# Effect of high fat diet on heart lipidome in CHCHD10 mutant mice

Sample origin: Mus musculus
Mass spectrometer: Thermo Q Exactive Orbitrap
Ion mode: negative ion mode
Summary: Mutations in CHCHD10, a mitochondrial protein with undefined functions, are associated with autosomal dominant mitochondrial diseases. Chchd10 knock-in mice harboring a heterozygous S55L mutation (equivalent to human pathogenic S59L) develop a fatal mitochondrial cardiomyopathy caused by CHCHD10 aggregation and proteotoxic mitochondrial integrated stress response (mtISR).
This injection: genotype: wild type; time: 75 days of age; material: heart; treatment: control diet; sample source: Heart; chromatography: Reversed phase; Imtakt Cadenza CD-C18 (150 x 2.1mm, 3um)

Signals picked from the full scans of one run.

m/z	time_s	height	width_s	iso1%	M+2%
968.4225	1108	2.7e5	8	-	-
938.4710	1108	2.1e5	13	-	-
977.6245	1110	3.5e5	13	68	-
1490.0587	1111	5.3e5	10	108	53
888.5140	1111	3.6e5	13	-	-
283.2636	1111	1.1e5	11	-	-
327.2325	1111	9.9e4	14	-	-
1517.0776	1112	3.5e5	8	-	-
1524.1005	1112	3.3e5	11	-	-
1559.0896	1112	3.2e5	6	-	-
1554.0800	1112	3.0e5	7	-	-
926.5135	1112	2.5e5	18	-	-
763.5351	1112	2.2e5	6	-	-
827.6290	1112	1.5e5	10	-	-
1538.0564	1112	1.3e5	11	-	-
920.4966	1113	5.1e5	14	64	-
1265.9824	1113	4.7e5	521	-	-
865.5776	1113	3.8e5	8	-	-
977.4714	1113	3.3e5	9	-	-
890.4656	1113	3.0e5	7	46	-
1480.8876	1113	2.0e5	9	-	-
1165.9890	1114	2.4e5	70	-	-
1543.0924	1114	2.2e5	9	-	-
1567.0940	1115	2.7e5	8	-	-
814.5964	1116	1.8e5	11	-	-
736.5303	1118	4.9e5	10	-	-
828.5759	1118	1.8e5	9	-	-
710.5544	1118	1.4e5	9	-	-
927.5199	1118	1.2e5	12	-	-
831.6778	1119	3.4e5	9	-	-
831.5294	1119	2.9e5	8	-	-
207.6505	1119	2.7e5	10	-	-
215.0098	1119	2.5e5	315	-	-
1574.1366	1119	2.3e5	9	-	-
1590.1669	1119	1.7e5	9	132	85
207.9013	1119	1.6e5	9	-	-
904.5224	1119	1.6e5	5	-	-
727.5309	1119	1.4e5	9	-	-
812.5424	1119	1.4e5	13	-	-
831.2262	1119	1.3e5	9	-	-
930.5857	1119	1.2e5	7	-	-
851.5759	1119	1.1e5	8	-	-
837.5843	1119	8.1e4	12	-	-
1580.1487	1120	1.8e5	8	-	-
885.5503	1120	1.7e5	23	-	-
1454.8711	1120	1.3e5	8	-	-
202.5513	1120	1.1e5	11	-	-
294.1789	1120	9.3e4	12	-	-
1510.1159	1120	8.9e4	9	-	-
960.5504	1121	2.0e5	9	53	-
915.5603	1121	1.9e5	12	-	-
1561.1395	1121	1.8e5	10	80	-
946.5780	1121	1.5e5	12	-	-
1266.9831	1121	1.2e5	12	-	-
859.6171	1121	1.1e5	8	-	-
815.5655	1122	2.9e5	24	-	-
763.5480	1122	2.0e5	13	-	-
644.5304	1122	8.9e4	12	-	-
411.3843	1122	8.4e4	10	-	-
875.5857	1122	8.2e4	8	-	-
1540.0723	1123	5.0e5	9	112	-
1277.8102	1123	3.4e5	10	69	27
800.5592	1123	3.3e5	9	-	-
840.5731	1123	2.3e5	13	51	-
920.6008	1123	2.3e5	8	88	-
687.5433	1123	1.3e5	8	46	-
886.5529	1123	1.2e5	6	-	-
888.5586	1123	9.9e4	9	-	-
853.5777	1123	9.2e4	12	-	-
971.6692	1123	7.9e4	8	-	-
935.6135	1123	7.6e4	6	-	-
843.5925	1123	5.3e4	6	-	-
811.5270	1125	2.4e5	10	-	-
914.5550	1125	1.9e5	12	-	-
1502.1147	1125	1.7e5	5	103	-
701.5322	1125	1.2e5	7	-	-
924.5888	1125	1.2e5	16	-	-
249.9777	1125	1.1e5	12	-	-
845.5687	1125	1.0e5	7	-	-
1563.0564	1125	8.7e4	5	-	-
326.1875	1125	8.0e4	15	-	-
567.5070	1125	7.6e4	5	-	-
1564.1482	1125	7.3e4	8	-	-
966.5682	1126	2.1e5	9	-	-
833.5088	1126	1.8e5	6	-	-
1498.0631	1126	1.7e5	6	103	-
876.5221	1126	1.4e5	10	-	-
727.5487	1126	1.3e5	6	-	-
832.4917	1126	8.5e4	6	-	-
1466.0579	1126	8.1e4	8	123	-
340.2032	1126	7.2e4	6	-	-
868.5622	1126	6.7e4	9	-	-
1525.0899	1126	6.6e4	7	-	-
829.5770	1126	6.5e4	12	-	-
786.5455	1127	3.8e5	12	56	-
784.5124	1127	3.2e5	9	43	-
869.6070	1127	2.4e5	14	-	-
842.5306	1127	2.4e5	9	48	-
872.5606	1127	1.8e5	9	32	-
795.5747	1127	1.4e5	10	-	-
